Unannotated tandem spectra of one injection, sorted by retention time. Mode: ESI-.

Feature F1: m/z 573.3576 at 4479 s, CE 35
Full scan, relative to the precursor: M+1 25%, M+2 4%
strong (>30%): 443.383 426.353 555.436
medium (5-30%): 444.429 556.475 425.456 295.327 427.301 275.170 408.460 372.432 329.382
weak (<5%): 277.279 185.064

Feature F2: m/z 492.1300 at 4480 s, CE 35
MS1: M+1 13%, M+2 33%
strong (>30%): 456.232 454.244
medium (5-30%): 455.365 424.291
weak (<5%): 457.162 474.442 445.398

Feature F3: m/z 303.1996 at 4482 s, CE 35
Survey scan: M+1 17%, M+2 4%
strong (>30%): 285.197
weak (<5%): 287.192

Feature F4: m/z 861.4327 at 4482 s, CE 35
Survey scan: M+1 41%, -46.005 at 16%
strong (>30%): 815.214
medium (5-30%): 695.775 842.720 773.536 656.186 357.224 285.108 613.194 825.138 800.480 476.535 579.359
weak (<5%): 801.184 598.851

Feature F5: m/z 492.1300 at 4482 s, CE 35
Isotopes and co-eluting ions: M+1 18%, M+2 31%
strong (>30%): 456.128 454.282
weak (<5%): 424.447

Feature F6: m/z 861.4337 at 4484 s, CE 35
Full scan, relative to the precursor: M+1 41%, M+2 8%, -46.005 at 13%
strong (>30%): 815.256
medium (5-30%): 559.192
weak (<5%): 761.739 843.122 812.378

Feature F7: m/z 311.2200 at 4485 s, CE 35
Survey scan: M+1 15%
strong (>30%): 293.356 183.081
medium (5-30%): 241.105 275.208 201.181 223.129 213.095 267.164 211.076 249.293 195.107
weak (<5%): 231.243 184.016 197.169

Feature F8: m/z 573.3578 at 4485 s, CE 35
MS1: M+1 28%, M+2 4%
strong (>30%): 443.361 426.331 555.502
medium (5-30%): 444.485 427.358 556.511 425.443 275.213 295.297 372.342 277.214 408.280 557.494
weak (<5%): 185.187

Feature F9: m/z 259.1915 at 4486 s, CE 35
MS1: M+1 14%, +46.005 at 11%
strong (>30%): 241.132 155.138
medium (5-30%): 84.907 223.079 243.242 215.105 200.949
weak (<5%): 204.979 143.183 220.951 222.048 241.991

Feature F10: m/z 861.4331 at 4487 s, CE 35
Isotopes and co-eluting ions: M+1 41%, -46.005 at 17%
strong (>30%): 815.300
medium (5-30%): 801.819 842.849 789.180 493.349 597.504
weak (<5%): 577.451 536.547 651.820 744.845 803.171 559.355 800.614 728.905

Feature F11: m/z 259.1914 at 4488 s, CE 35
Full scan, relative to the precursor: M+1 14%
strong (>30%): 241.212 155.150
medium (5-30%): 220.882 223.048 215.102 221.898
weak (<5%): 169.185 171.030 217.135 201.126 211.207 106.023 103.107 181.194

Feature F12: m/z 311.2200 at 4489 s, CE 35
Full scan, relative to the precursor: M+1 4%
strong (>30%): 293.292 183.016
medium (5-30%): 275.288 241.242 211.169 213.253 184.103 267.191
weak (<5%): 201.089 249.176 197.967 197.254 195.108 223.030

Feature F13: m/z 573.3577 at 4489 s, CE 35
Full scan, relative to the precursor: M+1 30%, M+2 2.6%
strong (>30%): 443.352 426.359 555.480
medium (5-30%): 556.448 427.374 444.436 295.354 372.441 425.458 408.389
weak (<5%): 275.141 538.189 185.104 354.322

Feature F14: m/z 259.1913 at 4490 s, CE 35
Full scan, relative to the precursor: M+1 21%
strong (>30%): 241.217 155.060 84.888
medium (5-30%): 222.897 215.252
weak (<5%): 201.004 221.018 93.019 241.986 204.024 223.864 127.115

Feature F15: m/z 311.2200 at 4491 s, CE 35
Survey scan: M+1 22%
strong (>30%): 293.291 183.138
medium (5-30%): 241.213 213.180 201.206 211.163 267.131
weak (<5%): 184.019 265.271 197.073 247.257 294.152 239.264 195.014

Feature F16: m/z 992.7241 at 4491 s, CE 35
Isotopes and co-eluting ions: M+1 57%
strong (>30%): 946.028 912.449 931.300 938.573 974.178 707.559
medium (5-30%): 662.059 949.660 956.567 861.029 783.152

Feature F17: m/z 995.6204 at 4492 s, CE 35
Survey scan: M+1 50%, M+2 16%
strong (>30%): 864.599
medium (5-30%): 605.418 637.545 820.580 959.355 846.526 734.868 669.347
weak (<5%): 340.351 471.286 837.548 295.368 732.729 768.696

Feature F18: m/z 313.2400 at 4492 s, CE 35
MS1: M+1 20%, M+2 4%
strong (>30%): 295.300
medium (5-30%): 253.313 277.165 185.074 293.330 294.232 267.260 269.288 141.121 197.223 96.988
weak (<5%): 147.191 249.301 227.168

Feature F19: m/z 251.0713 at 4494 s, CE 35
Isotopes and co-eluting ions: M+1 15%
strong (>30%): 223.208 207.125 214.922 222.096 208.031 206.058
medium (5-30%): 233.174 224.041 149.029 193.025 160.804 209.226 195.101 174.102

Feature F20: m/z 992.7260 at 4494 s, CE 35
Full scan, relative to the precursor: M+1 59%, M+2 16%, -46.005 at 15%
strong (>30%): 917.869 930.280 974.417 948.150 719.187 940.528 934.566 844.639 581.491 889.349
medium (5-30%): 309.175 945.577 946.462 982.926

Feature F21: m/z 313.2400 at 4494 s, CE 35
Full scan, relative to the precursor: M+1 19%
strong (>30%): 293.263 269.272 185.018 277.182 249.195 294.195 241.151 267.253
medium (5-30%): 183.039 197.084 213.204 199.120 127.065 195.969

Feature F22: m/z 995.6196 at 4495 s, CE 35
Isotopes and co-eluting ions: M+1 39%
strong (>30%): 864.615
medium (5-30%): 637.329 605.478 768.563 492.360 669.583 846.846 865.479 948.962
weak (<5%): 958.755 734.521 820.313 951.398 820.928

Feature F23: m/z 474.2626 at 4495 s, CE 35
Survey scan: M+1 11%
strong (>30%): 277.270
weak (<5%): 460.465 343.419

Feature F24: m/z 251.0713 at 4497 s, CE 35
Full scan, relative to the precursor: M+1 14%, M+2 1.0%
strong (>30%): 207.013 223.098 214.964 221.978 208.038
medium (5-30%): 209.233 148.975 195.115 180.151 193.128 232.090 146.117 205.107 189.235

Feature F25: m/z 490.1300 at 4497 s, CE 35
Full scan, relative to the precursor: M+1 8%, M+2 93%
strong (>30%): 454.179
weak (<5%): 452.179 455.114

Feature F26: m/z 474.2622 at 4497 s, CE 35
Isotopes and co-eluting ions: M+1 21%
strong (>30%): 277.243
medium (5-30%): 430.309
weak (<5%): 436.267

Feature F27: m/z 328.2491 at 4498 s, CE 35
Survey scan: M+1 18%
strong (>30%): 130.073
medium (5-30%): 284.205 266.314 310.297
weak (<5%): 282.157

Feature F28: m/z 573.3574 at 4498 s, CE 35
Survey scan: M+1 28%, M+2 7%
strong (>30%): 426.357 443.354 555.281
medium (5-30%): 295.351 275.244 277.220 276.140 528.706 514.783 444.516 242.029 535.492 293.143
weak (<5%): 556.083

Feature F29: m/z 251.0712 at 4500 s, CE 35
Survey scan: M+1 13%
strong (>30%): 251.075
medium (5-30%): 214.803 223.135 222.141 208.035 207.190
weak (<5%): 233.233 206.193 232.232 209.156 213.037 160.920 224.154 189.182

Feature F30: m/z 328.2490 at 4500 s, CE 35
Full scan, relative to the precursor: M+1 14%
strong (>30%): 130.043
medium (5-30%): 284.176 310.274
weak (<5%): 282.313 266.291

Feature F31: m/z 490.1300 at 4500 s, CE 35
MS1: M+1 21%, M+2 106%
strong (>30%): 454.277
weak (<5%): 452.337

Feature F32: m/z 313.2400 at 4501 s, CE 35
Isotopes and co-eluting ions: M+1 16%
strong (>30%): 295.325
medium (5-30%): 185.103 293.249 277.117 269.154 183.038 251.254 127.025
weak (<5%): 253.190 249.223 167.179 211.084 140.869 115.020

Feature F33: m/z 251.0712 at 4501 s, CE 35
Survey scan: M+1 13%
strong (>30%): 208.860 224.018 216.966 207.223 233.200 215.955 195.193
medium (5-30%): 223.092 222.093 206.058 194.031 180.994 193.065 169.039

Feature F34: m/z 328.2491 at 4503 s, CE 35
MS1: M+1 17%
strong (>30%): 129.973
medium (5-30%): 284.308 310.291
weak (<5%): 282.275

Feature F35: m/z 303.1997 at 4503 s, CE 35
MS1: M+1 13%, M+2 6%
strong (>30%): 285.214
weak (<5%): 287.335

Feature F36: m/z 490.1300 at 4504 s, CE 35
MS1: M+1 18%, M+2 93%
strong (>30%): 454.273
weak (<5%): 455.314 452.233

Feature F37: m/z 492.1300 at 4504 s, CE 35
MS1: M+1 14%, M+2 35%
strong (>30%): 456.265 454.212
medium (5-30%): 455.379
weak (<5%): 445.508

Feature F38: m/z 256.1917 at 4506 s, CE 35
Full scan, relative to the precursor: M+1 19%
strong (>30%): 130.002
medium (5-30%): 212.181

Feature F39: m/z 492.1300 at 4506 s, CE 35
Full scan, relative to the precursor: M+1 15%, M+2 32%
strong (>30%): 456.221 454.176
medium (5-30%): 455.345

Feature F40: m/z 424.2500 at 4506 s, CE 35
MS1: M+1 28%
strong (>30%): 227.210
weak (<5%): 406.109 388.171 196.071

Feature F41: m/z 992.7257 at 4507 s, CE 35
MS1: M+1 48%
strong (>30%): 974.641 946.121 573.380 663.286
medium (5-30%): 876.623 969.930 773.814 641.742 731.735 848.979 831.957 860.985 932.827 895.948

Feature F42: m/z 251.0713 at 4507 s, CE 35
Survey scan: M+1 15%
strong (>30%): 208.142 223.169 207.181 222.147 195.171 194.217 181.062
medium (5-30%): 216.949 210.114 209.031 215.144 183.780 167.098 215.837

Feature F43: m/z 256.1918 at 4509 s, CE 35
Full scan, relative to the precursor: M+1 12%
strong (>30%): 130.027
medium (5-30%): 212.260

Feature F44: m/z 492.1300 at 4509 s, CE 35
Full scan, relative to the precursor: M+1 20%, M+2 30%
strong (>30%): 456.232 454.255
medium (5-30%): 455.352
weak (<5%): 474.467

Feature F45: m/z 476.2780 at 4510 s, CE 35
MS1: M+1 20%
strong (>30%): 279.275
weak (<5%): 457.857 440.038

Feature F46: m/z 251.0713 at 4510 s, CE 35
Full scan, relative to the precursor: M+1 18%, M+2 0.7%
strong (>30%): 222.124 233.253 194.084 223.037 208.107 216.771 209.080
medium (5-30%): 207.001 169.070 223.948 179.117 235.225 234.167 114.037

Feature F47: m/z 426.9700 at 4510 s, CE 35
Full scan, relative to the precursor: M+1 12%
strong (>30%): 407.089
medium (5-30%): 408.091
weak (<5%): 391.245 199.133 409.286

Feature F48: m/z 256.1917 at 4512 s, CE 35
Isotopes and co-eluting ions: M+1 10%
strong (>30%): 129.949
medium (5-30%): 212.169

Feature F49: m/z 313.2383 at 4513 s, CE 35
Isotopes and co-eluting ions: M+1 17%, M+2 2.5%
strong (>30%): 297.291
medium (5-30%): 295.249 293.278 185.130
weak (<5%): 253.260 197.195 279.329 240.237 294.207 257.225 271.101

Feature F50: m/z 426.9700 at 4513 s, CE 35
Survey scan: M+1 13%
strong (>30%): 407.015
medium (5-30%): 408.182

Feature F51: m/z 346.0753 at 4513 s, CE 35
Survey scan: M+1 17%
strong (>30%): 266.112
medium (5-30%): 135.091 327.390 267.118
weak (<5%): 328.327

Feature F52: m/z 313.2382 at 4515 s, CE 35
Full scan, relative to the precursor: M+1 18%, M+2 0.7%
strong (>30%): 297.324
medium (5-30%): 295.300 293.220 185.173 197.231 296.345 279.313
weak (<5%): 251.292 271.182 267.293 140.997 252.177

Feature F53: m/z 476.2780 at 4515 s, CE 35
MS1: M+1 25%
strong (>30%): 214.164 440.155 457.910 277.285 430.225 438.186 431.511
medium (5-30%): 457.173 441.047 432.400 196.051 458.890 394.243 436.816

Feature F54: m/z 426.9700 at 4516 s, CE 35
strong (>30%): 407.046
weak (<5%): 408.065 409.307

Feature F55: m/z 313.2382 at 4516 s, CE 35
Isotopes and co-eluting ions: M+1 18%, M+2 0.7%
strong (>30%): 295.257 239.235 296.292 293.306 297.291 185.199 240.286
medium (5-30%): 256.255 294.325 277.327 155.187 268.295 237.247 183.176

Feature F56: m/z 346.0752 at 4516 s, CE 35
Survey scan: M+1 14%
strong (>30%): 266.165
medium (5-30%): 267.232 327.404
weak (<5%): 328.321

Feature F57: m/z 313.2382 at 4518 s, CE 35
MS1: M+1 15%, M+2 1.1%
strong (>30%): 297.287
medium (5-30%): 295.313 296.369 185.175 197.197 240.239 293.270
weak (<5%): 279.251 298.353 251.165 239.197 141.177 186.083 238.196

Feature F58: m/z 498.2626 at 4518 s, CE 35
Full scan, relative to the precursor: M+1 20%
strong (>30%): 301.233
medium (5-30%): 462.183 203.248
weak (<5%): 463.265 430.218 196.031 460.096 454.373

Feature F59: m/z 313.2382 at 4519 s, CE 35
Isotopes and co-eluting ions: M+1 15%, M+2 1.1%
strong (>30%): 239.160 295.243 293.230 296.318 297.296 240.200
medium (5-30%): 267.294 185.085 294.233 256.246 155.138 221.219 183.199 268.248

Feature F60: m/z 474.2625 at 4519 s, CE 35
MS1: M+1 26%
strong (>30%): 277.328
weak (<5%): 438.195 196.045

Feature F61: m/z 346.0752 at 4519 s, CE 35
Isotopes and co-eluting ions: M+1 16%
strong (>30%): 266.105
medium (5-30%): 267.180 327.335
weak (<5%): 135.043 328.211

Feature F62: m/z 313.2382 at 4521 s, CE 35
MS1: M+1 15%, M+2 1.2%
strong (>30%): 239.224 295.255 293.316
medium (5-30%): 267.322 185.088 277.346 237.261 221.251 211.196 155.168 183.081
weak (<5%): 199.060 141.109 127.015

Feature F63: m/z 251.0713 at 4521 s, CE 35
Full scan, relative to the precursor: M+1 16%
strong (>30%): 214.838 233.146 223.086 221.963 207.171 209.125 161.065
medium (5-30%): 208.173 235.079 195.234 104.855 92.945 149.050 183.111

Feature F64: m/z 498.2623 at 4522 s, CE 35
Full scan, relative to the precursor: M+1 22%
strong (>30%): 301.296
medium (5-30%): 257.325 462.193 195.984
weak (<5%): 213.966

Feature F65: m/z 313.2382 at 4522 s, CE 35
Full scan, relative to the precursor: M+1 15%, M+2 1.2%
strong (>30%): 239.193 295.282 293.285 267.325
medium (5-30%): 240.222 296.271 237.239 185.178 297.258 221.281 277.261 155.183 211.178 268.202

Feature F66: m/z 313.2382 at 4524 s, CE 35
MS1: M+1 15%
strong (>30%): 239.198 295.289 293.338 267.263
medium (5-30%): 237.220 221.225 185.192 277.266 155.070 141.080 211.154 183.118 269.230
weak (<5%): 251.259

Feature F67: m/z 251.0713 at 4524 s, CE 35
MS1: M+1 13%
strong (>30%): 223.078 207.116 214.845 208.067 233.185
medium (5-30%): 222.184 209.192 179.135 234.997 218.880 165.202 160.927 145.938 148.934

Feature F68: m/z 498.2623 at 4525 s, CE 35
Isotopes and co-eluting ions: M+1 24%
strong (>30%): 301.241 257.324
medium (5-30%): 462.259
weak (<5%): 196.166 214.035 203.164

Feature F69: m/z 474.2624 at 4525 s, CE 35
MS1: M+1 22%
strong (>30%): 277.232
weak (<5%): 195.961

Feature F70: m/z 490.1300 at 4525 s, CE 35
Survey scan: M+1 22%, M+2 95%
strong (>30%): 454.206
weak (<5%): 443.762 452.397 455.395

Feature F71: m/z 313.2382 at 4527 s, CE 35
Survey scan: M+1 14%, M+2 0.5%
strong (>30%): 239.214 295.275 267.248
medium (5-30%): 293.283 237.140 221.184 277.336 155.140 185.110 211.145 183.167 269.292 141.084
weak (<5%): 294.298

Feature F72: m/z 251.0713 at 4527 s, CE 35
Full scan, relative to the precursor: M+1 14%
strong (>30%): 214.984 207.133 223.136
medium (5-30%): 160.821 233.073 209.099 208.115 224.189 206.012 195.166 205.074 180.011 235.145
weak (<5%): 167.116

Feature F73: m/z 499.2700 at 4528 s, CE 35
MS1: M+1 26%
strong (>30%): 301.253 302.224 257.253
medium (5-30%): 258.284
weak (<5%): 196.049 463.359 461.149 453.234 214.073 464.104

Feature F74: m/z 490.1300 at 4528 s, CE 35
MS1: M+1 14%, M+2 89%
strong (>30%): 454.241
weak (<5%): 455.265

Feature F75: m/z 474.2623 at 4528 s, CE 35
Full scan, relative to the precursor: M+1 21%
strong (>30%): 277.284 278.267
weak (<5%): 196.098

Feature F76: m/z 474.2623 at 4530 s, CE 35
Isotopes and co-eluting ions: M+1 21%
strong (>30%): 277.277 278.255
weak (<5%): 196.045

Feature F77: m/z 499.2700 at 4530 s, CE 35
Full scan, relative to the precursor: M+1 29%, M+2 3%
strong (>30%): 301.245 257.263
medium (5-30%): 302.372 258.319
weak (<5%): 196.025 463.316 213.993 481.291 203.182 462.197

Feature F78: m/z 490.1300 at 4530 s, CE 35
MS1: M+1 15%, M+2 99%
strong (>30%): 454.213
weak (<5%): 455.256 452.288 293.132

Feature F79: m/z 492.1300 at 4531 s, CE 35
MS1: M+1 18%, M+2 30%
strong (>30%): 456.225 454.223
medium (5-30%): 455.337
weak (<5%): 457.211 474.335 418.470

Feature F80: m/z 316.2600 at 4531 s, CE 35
strong (>30%): 297.300
medium (5-30%): 296.266 295.298 185.115 197.224 293.345 294.290
weak (<5%): 186.036 141.172 279.307 198.241 169.161 256.164 280.222

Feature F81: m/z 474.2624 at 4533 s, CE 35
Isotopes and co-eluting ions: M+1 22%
strong (>30%): 277.274 278.339
weak (<5%): 196.012

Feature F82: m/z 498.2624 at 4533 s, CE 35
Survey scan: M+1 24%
strong (>30%): 301.249 302.375
medium (5-30%): 257.245 258.206 214.125
weak (<5%): 196.078 481.301

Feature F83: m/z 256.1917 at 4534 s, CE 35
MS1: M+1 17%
strong (>30%): 130.047
medium (5-30%): 212.188

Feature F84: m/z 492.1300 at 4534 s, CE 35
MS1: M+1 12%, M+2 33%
strong (>30%): 456.264 454.220 455.336
weak (<5%): 457.135

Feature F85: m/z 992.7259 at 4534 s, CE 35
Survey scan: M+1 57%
strong (>30%): 716.164 593.207 974.502 930.779 752.706 948.708
medium (5-30%): 955.999 902.953 809.105 864.343 946.433

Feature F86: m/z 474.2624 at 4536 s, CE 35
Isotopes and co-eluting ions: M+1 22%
strong (>30%): 440.226 214.047 457.741
medium (5-30%): 414.450 430.147 438.160 432.238 195.917 454.404 419.043 246.003 401.832 335.310 253.053

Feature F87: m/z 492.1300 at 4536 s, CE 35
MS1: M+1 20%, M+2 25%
strong (>30%): 456.228 454.278
medium (5-30%): 455.240
weak (<5%): 446.092 457.277

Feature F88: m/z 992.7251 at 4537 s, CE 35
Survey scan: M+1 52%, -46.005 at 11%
strong (>30%): 946.301 517.310 743.278 927.907
medium (5-30%): 685.608 642.182 962.387 295.960

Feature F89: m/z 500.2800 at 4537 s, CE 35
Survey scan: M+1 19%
strong (>30%): 303.337
medium (5-30%): 302.281 301.289 258.262 464.312
weak (<5%): 462.276 454.330 257.178 481.210

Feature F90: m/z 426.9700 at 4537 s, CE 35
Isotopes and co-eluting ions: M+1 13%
strong (>30%): 407.100
weak (<5%): 408.034 409.135

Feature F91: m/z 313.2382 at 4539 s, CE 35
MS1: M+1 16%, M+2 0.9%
strong (>30%): 297.255
medium (5-30%): 295.290 184.981 240.259 293.316 279.225 197.139 296.268
weak (<5%): 298.371 269.245 251.300

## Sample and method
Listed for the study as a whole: food metagenome, blank sample
MS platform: LTQ-FT (Thermo Fisher Scientific)
Run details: food: Cheese (Parmesan); organism: food metagenome
Study: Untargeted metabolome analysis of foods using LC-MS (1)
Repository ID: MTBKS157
